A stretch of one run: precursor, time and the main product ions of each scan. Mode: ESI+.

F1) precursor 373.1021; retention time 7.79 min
357.1157 16
356.4027 17
355.2257 100
328.2397 18
315.2268 8
313.2005 52
299.2089 12
281.2250 15
271.1648 12
257.1876 9
255.1850 8
253.1421 11
239.1183 8
139.0040 8

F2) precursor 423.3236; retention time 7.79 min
423.3222 23
378.2655 100
377.2631 18

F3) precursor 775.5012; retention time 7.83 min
400.2472 56
399.2445 100
398.2409 61

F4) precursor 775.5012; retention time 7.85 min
400.2803 67
399.2850 100
398.2767 61

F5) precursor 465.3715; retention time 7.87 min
448.3239 18
447.3683 26
430.0395 7
421.3307 12
420.3598 28
406.2982 6
405.2711 21
402.2917 24
381.2065 10
378.3166 100
377.3400 74
376.3823 72
375.2683 6
250.1663 20

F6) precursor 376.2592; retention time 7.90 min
358.2979 60
302.2836 38
293.2097 100
292.2723 9
209.1068 14

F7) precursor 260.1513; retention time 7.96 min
245.1191 100
243.2220 65
242.2595 83
225.1690 15
218.1302 68
217.1154 97
216.2106 21
204.0617 71
203.1125 76
202.0835 37
201.0476 25
200.1003 19
194.1612 19
155.1451 25

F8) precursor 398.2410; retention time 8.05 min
383.3316 16
381.4493 39
380.3733 100
370.3562 14
368.0365 7
364.3999 6
363.4320 6
356.3602 11
353.3169 10
324.0723 8
304.3381 5
247.2451 10
227.1994 6
197.1451 8

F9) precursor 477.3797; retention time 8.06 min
377.2950 10
376.3365 19
102.0394 100

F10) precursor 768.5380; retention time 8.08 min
752.5304 4
751.6758 88
750.8325 17
707.1319 6
629.2971 2
393.3803 100
376.3911 75

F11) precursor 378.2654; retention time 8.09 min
360.4076 16
359.3334 74
304.3221 9
303.2411 53
302.2483 12
295.2424 16
294.2414 100
293.2610 31
292.2988 2
211.2441 2
210.1609 9
209.1156 6

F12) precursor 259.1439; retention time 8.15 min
242.2193 5
241.1504 17
231.1648 5
229.2218 3
223.2015 3
217.0887 100
215.1860 4
203.1701 55
201.2523 6
199.1507 4
175.2223 3
157.1164 2
149.1117 6
137.0677 6

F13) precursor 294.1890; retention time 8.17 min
277.2362 9
276.2710 75
275.3120 23
266.3182 6
249.1389 5
224.1445 6
222.1635 9
221.2719 11
220.1697 5
219.2206 7
211.1288 14
210.1408 99
209.1641 100
192.1143 6

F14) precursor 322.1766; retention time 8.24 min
305.2436 11
304.1986 68
303.3542 6
294.2386 5
291.2355 10
277.1527 15
276.3291 10
266.1208 100
264.3055 9
262.1997 5
259.2673 11
249.2208 7
238.1250 7
219.1832 6

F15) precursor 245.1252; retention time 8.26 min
227.1427 31
217.2307 21
215.2458 5
203.2296 21
201.2133 25
199.1181 4
189.0844 100
175.2116 8
173.2144 6
161.1374 4
149.1062 9
135.1190 10
123.0707 6
120.9283 4

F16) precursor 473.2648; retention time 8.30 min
456.3479 38
455.3703 100
454.5387 28
431.2784 15
428.4054 24
426.4591 33
417.4123 23
415.1310 48
413.2994 62
399.3716 14
397.4461 15
359.3639 15
341.3467 18
281.3062 20

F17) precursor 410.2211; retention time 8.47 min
395.4602 26
393.3698 61
392.2920 100
391.4758 24
365.2877 18
364.3555 13
350.3220 17
347.2595 9
336.0852 27
328.2877 12
327.2161 40
326.2396 12
309.2429 49
297.3442 9

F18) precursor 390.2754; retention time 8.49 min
373.3243 11
372.3111 100
355.3039 5
348.2021 6
345.3597 10
334.2620 6
327.1999 7
316.2780 17
307.2814 14
306.3518 22
293.2336 9
288.2961 6
251.2830 9
185.0928 4

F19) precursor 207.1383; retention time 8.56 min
202.1260 16
189.2371 100
179.2075 38
166.0952 11
163.0980 14
151.0828 26
149.0992 48
137.1324 49
134.9915 32
132.1774 12
131.1408 10
123.1572 36
121.0616 31
105.1374 15

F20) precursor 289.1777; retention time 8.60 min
272.2375 10
271.2102 100
261.2227 22
247.2815 9
233.2013 8
231.2010 14
228.2229 8
227.2171 12
215.2075 7
201.1288 9
167.1193 7
165.1350 10
149.0178 23
106.0303 27

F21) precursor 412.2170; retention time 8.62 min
395.3304 85
394.2083 100
393.3014 32
376.0375 13
367.3284 24
366.3925 21
354.3179 21
352.1498 12
351.1899 18
338.2015 38
337.1524 13
329.2598 24
328.1900 15
311.2868 23

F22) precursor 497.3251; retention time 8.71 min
480.4548 80
479.4367 100
452.1618 38
441.3113 94
439.1499 40
437.2358 49
417.1268 11
410.3021 96
398.3789 13
389.4273 14
367.2726 20
345.7575 13
343.1221 11
260.2837 12

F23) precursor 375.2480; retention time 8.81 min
359.3545 3
358.2949 91
357.3211 31
318.1508 4
317.1032 5
302.2294 49
300.3303 5
293.2232 100
292.3247 4
275.2004 3
260.3090 3
209.1352 9
138.1379 4
98.0317 7

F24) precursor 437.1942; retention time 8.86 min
420.3867 31
419.3510 100
401.4937 9
392.3432 85
391.3572 39
377.2102 18
336.2523 9
333.3071 9
297.1757 8
228.1925 31
227.1725 27
210.2321 78
209.2201 10
140.1423 9

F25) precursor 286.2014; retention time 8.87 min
270.0863 19
269.0954 100
214.2091 9
214.2001 9
195.1367 10
177.0675 28
173.0056 18
165.0548 31
149.0601 38
124.9993 14
106.0407 9

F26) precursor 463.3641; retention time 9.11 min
454.4100 3
446.2335 37
445.4822 18
418.4086 11
407.2787 11
405.3458 7
404.2428 5
403.3344 11
393.3112 3
390.3781 10
376.3054 100
329.0356 4
305.2260 4
225.0953 3

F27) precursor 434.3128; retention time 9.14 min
434.3133 62
416.2912 100
376.2596 53
350.2436 89
337.2124 6
308.9066 6
249.1598 17
239.2971 6
227.2115 27
210.1851 36
186.0121 6
140.8178 5
138.0508 5
98.9843 10

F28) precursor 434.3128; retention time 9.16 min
417.4250 12
416.3392 100
389.3151 4
388.0500 6
376.3806 14
371.3304 3
353.4344 3
350.3016 6
332.2928 3
323.0846 3
321.0952 4
225.2381 8
210.0221 7
203.1444 3

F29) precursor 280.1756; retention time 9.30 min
264.2107 29
263.1888 100
249.2603 14
245.1669 23
239.1339 10
223.2040 17
221.1688 17
207.1552 10
205.1139 13
161.0961 15
151.0145 11
146.0550 22
145.0215 19
88.9323 15

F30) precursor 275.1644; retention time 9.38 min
257.1901 11
257.1538 43
247.1689 13
229.1587 44
219.1008 15
217.1224 11
215.1434 12
177.1278 9
153.0910 100
149.0597 55
135.0807 16
128.9535 11
125.0961 24
111.0438 12

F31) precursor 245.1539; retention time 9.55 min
217.2272 100
213.0318 11
203.1699 100
201.1657 30
189.1530 58
187.1119 46
175.1265 60
173.1693 16
170.1713 15
149.1067 13
145.0779 22
137.0875 28
123.0788 29
109.1155 22

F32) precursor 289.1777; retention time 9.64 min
271.2260 100
261.0974 37
247.2125 8
245.1501 9
243.2091 18
233.2097 21
229.2232 7
227.1895 11
219.2050 13
215.1330 11
201.2177 10
167.1265 13
149.0151 17
106.0192 35

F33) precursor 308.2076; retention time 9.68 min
291.1949 50
290.2351 41
273.1765 7
263.0104 33
252.2514 22
249.2532 8
248.2481 13
233.9888 7
225.1976 10
224.0798 76
207.1350 100
179.8217 9
175.1447 13
135.0481 8

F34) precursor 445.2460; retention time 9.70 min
436.9957 7
429.1694 100
428.3670 11
427.4130 18
403.2945 5
401.2936 3
400.2768 3
387.3251 6
385.2477 11
371.3196 4
357.2297 3
341.1227 7
329.2732 6
255.1644 3

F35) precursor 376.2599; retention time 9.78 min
359.3348 14
358.3205 100
357.3932 12
331.2789 95
318.2981 7
313.2424 9
302.2611 38
301.2955 5
293.2297 85
292.1935 13
291.2388 13
270.3222 10
239.2541 5
209.1170 14

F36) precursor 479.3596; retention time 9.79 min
475.7227 3
409.9884 3
402.2393 89
392.2546 100
380.0962 3
374.2446 38
343.3701 4
332.1971 6
308.1969 62
176.1710 3
160.0255 3
145.0636 3
124.8937 3
102.1278 13

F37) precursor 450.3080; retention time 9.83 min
392.2542 100
377.2624 11
376.2610 9
374.2436 33
310.2887 4
310.2724 4
308.1970 60
263.1568 4
187.9242 4
162.8231 4
111.8856 4
103.0539 5

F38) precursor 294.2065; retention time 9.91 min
294.2088 100
277.1804 8
276.2321 10
276.1949 7
276.1767 7
223.2380 6
221.1177 12
152.1916 6
149.0602 14
136.9402 5
111.0049 5

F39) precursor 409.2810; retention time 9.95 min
392.3892 50
391.3139 100
374.3572 10
365.4499 9
364.2814 22
363.3593 8
353.3298 7
349.3480 20
321.3585 6
309.2513 6
293.2921 7
289.1833 9
251.1743 7
185.1056 13

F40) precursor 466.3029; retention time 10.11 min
466.3035 2
421.2442 6
393.2595 2
375.2513 50
337.1869 67
320.1844 8
319.1762 27
308.1966 2
291.1942 100
253.1299 3
236.1266 8
235.1190 16

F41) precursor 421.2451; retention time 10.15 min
376.3323 100
375.3706 4
337.2542 11
319.2278 57

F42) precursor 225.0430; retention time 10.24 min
211.0080 4
209.0288 16
207.1746 7
207.1132 3
197.0957 3
179.1793 3
167.1431 3
166.9575 32
165.0549 3
149.1325 2
123.0804 2
109.1011 3
105.0334 100

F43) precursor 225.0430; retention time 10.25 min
209.0871 19
207.9710 11
207.1448 100
189.1462 18
183.1019 6
179.1988 8
167.1580 13
165.1690 10
153.0474 8
151.1022 12
141.1461 6
123.0979 18
109.1344 12
104.9888 41

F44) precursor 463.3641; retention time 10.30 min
454.8610 13
447.3253 4
446.2119 28
445.3009 27
431.3759 8
421.2250 7
418.3170 4
405.4048 9
403.2652 6
378.2331 6
377.3657 4
376.2403 100
196.8688 5
149.0469 4

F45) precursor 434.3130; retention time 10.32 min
425.4809 52
417.3143 9
416.4194 25
402.3588 92
399.4781 7
376.4084 38
375.3529 8
374.3190 15
371.2074 7
350.4060 100
349.3091 9
323.1034 9
278.2952 7
102.1173 18

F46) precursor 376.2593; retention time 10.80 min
358.3157 92
357.4026 26
334.3530 16
330.9016 31
318.3014 15
306.2289 35
302.2136 40
294.1619 17
293.1602 100
292.1734 48
291.2327 45
275.2035 22
274.2267 63
209.0963 15

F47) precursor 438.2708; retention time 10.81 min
423.2259 3
393.2574 100
392.2545 13
375.2472 56
374.2439 6
338.2335 4
314.1682 2
309.2003 71
308.1968 28
291.1927 7
149.0598 2
128.9536 3

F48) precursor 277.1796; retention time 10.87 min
277.1778 100
259.1692 9
249.1855 8
221.1173 96
193.1223 9
175.1116 5
165.0546 16
155.1068 65
149.0960 6
149.0599 38
137.0961 20
135.0806 5
109.1010 12
95.0853 12

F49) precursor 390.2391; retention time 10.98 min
372.3875 19
362.3612 4
307.3022 17
306.2035 100
223.1754 4

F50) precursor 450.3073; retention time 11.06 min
433.3584 21
432.4345 37
418.4084 23
405.3817 7
399.7593 7
392.3544 100
391.3206 6
390.1651 13
389.1931 8
377.3293 9
363.2142 6
348.4238 8
319.3861 6
224.2173 6

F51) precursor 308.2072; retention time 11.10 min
289.1113 8
224.1393 44
207.1128 100
197.8640 8

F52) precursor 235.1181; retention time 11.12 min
217.1223 78
207.2408 11
193.0938 20
179.0927 100
177.1773 15
175.1247 29
165.1501 39
161.0959 11
151.1034 24
149.0509 10
135.0100 70
118.1530 6
113.0892 15
97.1275 40

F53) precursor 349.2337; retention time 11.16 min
331.2267 100
319.1789 5
318.2970 6
313.2224 10
303.3648 11
289.2291 18
276.2520 8
239.1591 5
234.0636 6
233.1266 8
195.1683 6
177.2142 7
149.0034 21
140.1437 7

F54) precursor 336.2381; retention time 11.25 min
319.2885 100
309.1810 6
301.3095 12
295.3177 4
292.3401 14
291.3400 8
281.2272 5
277.2342 6
263.2013 6
251.3089 10
235.1283 6
207.1220 5
179.2034 4
149.0578 6

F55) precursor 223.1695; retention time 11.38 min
209.0803 13
206.9692 32
205.1343 100
187.2140 10
177.0949 27
167.0744 36
166.1783 13
165.0408 18
163.1139 18
153.0231 24
149.1271 13
147.1475 11
139.0403 26
123.0289 9

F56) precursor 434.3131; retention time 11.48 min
425.4674 16
417.2169 49
416.4536 98
399.3976 28
389.3299 27
376.3562 100
373.2595 16
371.3904 25
353.0856 20
323.0373 23
321.0286 28
276.1956 20
245.1024 15
209.0160 14

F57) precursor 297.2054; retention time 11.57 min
279.2198 100
265.2448 4
261.2778 12
255.2526 12
251.2542 15
247.3034 4
237.2319 9
233.2390 13
223.2171 5
219.1766 6
209.2056 6
205.1819 9
195.1814 5
140.0379 13

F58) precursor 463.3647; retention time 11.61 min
456.8274 5
424.3304 4
418.3062 100
386.9776 5
376.2602 21
359.6761 5
335.4036 5
312.0679 5
271.7661 5
252.9895 5
230.8278 5
216.7678 4
128.9535 23

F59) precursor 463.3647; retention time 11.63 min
455.0033 16
446.2130 67
445.3531 60
431.3878 6
428.1151 6
427.2119 8
418.3198 100
405.3627 12
403.2783 15
377.4605 8
376.3308 77
361.3235 6
345.2623 6
323.0729 7

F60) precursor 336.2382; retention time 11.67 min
319.3479 2
318.3181 46
291.1395 100
235.1547 16
179.1141 2

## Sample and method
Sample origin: Homo sapiens
Instrument: LTQ Orbitrap Velos
Study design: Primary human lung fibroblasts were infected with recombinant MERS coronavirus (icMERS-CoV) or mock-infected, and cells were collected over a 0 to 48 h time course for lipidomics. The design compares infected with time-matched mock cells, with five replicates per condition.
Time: 0 h
Method: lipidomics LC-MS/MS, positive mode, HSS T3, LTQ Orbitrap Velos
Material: primary lung fibroblasts
Treatment: icMERS-CoV infection
Study: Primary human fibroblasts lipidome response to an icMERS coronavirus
